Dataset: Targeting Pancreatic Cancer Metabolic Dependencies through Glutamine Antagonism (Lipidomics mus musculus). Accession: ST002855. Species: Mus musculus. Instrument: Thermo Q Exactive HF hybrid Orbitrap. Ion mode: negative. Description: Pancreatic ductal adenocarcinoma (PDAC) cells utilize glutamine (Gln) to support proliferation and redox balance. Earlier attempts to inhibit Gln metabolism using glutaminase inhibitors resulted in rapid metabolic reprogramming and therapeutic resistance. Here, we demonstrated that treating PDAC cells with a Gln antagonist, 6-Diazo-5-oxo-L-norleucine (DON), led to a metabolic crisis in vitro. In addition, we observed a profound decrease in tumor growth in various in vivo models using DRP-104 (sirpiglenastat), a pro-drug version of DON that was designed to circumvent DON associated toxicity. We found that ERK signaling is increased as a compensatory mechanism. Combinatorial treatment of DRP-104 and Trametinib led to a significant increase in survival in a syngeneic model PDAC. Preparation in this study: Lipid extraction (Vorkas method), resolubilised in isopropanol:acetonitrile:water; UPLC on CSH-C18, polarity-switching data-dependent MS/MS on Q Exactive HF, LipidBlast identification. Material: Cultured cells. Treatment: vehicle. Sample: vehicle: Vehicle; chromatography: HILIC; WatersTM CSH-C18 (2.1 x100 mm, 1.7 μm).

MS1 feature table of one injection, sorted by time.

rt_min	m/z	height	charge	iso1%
1.28	606.963	3.2e5	1	13
1.28	688.966	3.1e5	1	12
1.28	784.985	2.5e5	-	-
1.28	374.969	2.3e5	-	-
1.28	769.011	2.3e5	-	-
1.28	754.995	2.3e5	1	21
1.28	494.970	2.2e5	1	13
1.28	770.970	2.1e5	1	21
1.28	576.973	2.1e5	1	15
1.28	658.977	2.1e5	1	14
1.28	444.084	2.1e5	-	-
1.28	650.968	2.0e5	-	-
1.28	403.021	2.0e5	-	-
1.28	718.956	1.6e5	-	-
1.28	866.988	1.6e5	-	-
1.28	417.037	1.6e5	-	-
1.28	568.965	1.5e5	-	-
1.28	442.956	1.5e5	-	-
1.28	836.999	1.4e5	-	-
1.28	636.952	1.4e5	-	-
1.28	486.961	1.4e5	-	-
1.28	485.024	1.4e5	-	-
1.28	554.949	1.3e5	-	-
1.28	740.980	1.3e5	1	12
1.28	377.273	1.3e5	1	21
1.28	852.973	1.3e5	-	-
1.28	704.940	1.2e5	-	-
1.28	412.967	1.2e5	-	-
1.28	389.005	1.2e5	-	-
1.28	430.068	1.1e5	-	-
1.28	800.960	1.0e5	-	-
1.28	920.960	9.8e4	-	-
1.28	822.983	9.5e4	-	-
1.28	567.026	9.1e4	-	-
1.28	934.975	8.3e4	-	-
1.28	919.002	8.2e4	-	-
1.28	882.962	8.1e4	-	-
1.28	360.953	7.5e4	-	-
1.31	524.959	2.8e5	1	13
1.31	674.951	1.6e5	1	16
1.31	756.954	1.2e5	1	22
1.31	838.957	1.1e5	1	25
1.31	786.944	9.2e4	-	-
1.31	622.937	8.5e4	-	-
1.31	690.925	8.4e4	-	-
1.31	824.942	8.3e4	1	18
1.31	906.945	7.6e4	-	-
1.31	868.947	7.5e4	-	-
1.34	592.947	1.4e5	1	16
1.34	510.944	1.2e5	-	-
1.34	660.935	1.1e5	-	-
1.34	644.961	9.9e4	-	-
1.34	742.939	9.7e4	1	19
1.34	562.958	8.7e4	-	-
1.34	578.932	8.4e4	-	-
1.47	394.888	1.6e5	1	14
1.67	479.284	1.3e5	1	32
1.71	396.146	1.6e5	1	19
1.71	393.172	1.2e5	1	20
1.71	379.156	1.0e5	1	19
1.88	410.162	1.6e5	1	18
1.88	407.188	1.4e5	1	19
2.03	408.312	3.0e6	1	26
2.03	394.296	1.1e6	1	26
2.03	377.273	1.5e5	1	19
2.03	384.268	8.2e4	1	22
2.03	411.286	7.3e4	1	22
2.06	422.328	6.0e6	1	27
2.06	597.305	2.2e5	1	27
2.10	421.203	1.2e5	1	23
2.37	450.359	1.5e5	1	29
2.39	353.212	2.8e5	1	24
2.39	378.242	9.9e4	1	23
2.60	380.257	1.7e5	1	22
2.63	450.359	1.7e7	1	29
2.63	436.343	6.8e6	1	29
2.63	422.328	2.7e6	1	27
2.63	439.318	2.3e5	1	22
2.63	412.299	1.8e5	1	25
2.63	426.314	1.5e5	1	24
2.63	466.353	1.2e5	1	28
2.63	453.333	1.1e5	1	36
2.63	452.338	7.6e4	1	20
2.63	813.673	7.4e4	1	41
2.65	377.273	2.2e5	1	19
2.65	392.292	7.8e4	1	16
2.70	456.307	8.2e4	1	28
2.70	580.362	7.6e4	1	34
2.72	554.347	1.7e5	1	30
2.72	599.321	8.7e4	1	29
2.83	573.391	7.3e4	1	29
2.85	587.407	2.5e5	1	29
3.14	540.368	1.1e5	1	31
3.16	437.291	1.3e5	1	26
3.26	566.383	7.5e4	1	27
3.29	438.300	2.7e5	1	21
3.42	464.315	9.2e4	1	23
3.48	440.330	7.7e4	1	27
3.50	478.390	5.1e6	1	31
3.50	464.374	1.7e6	1	31
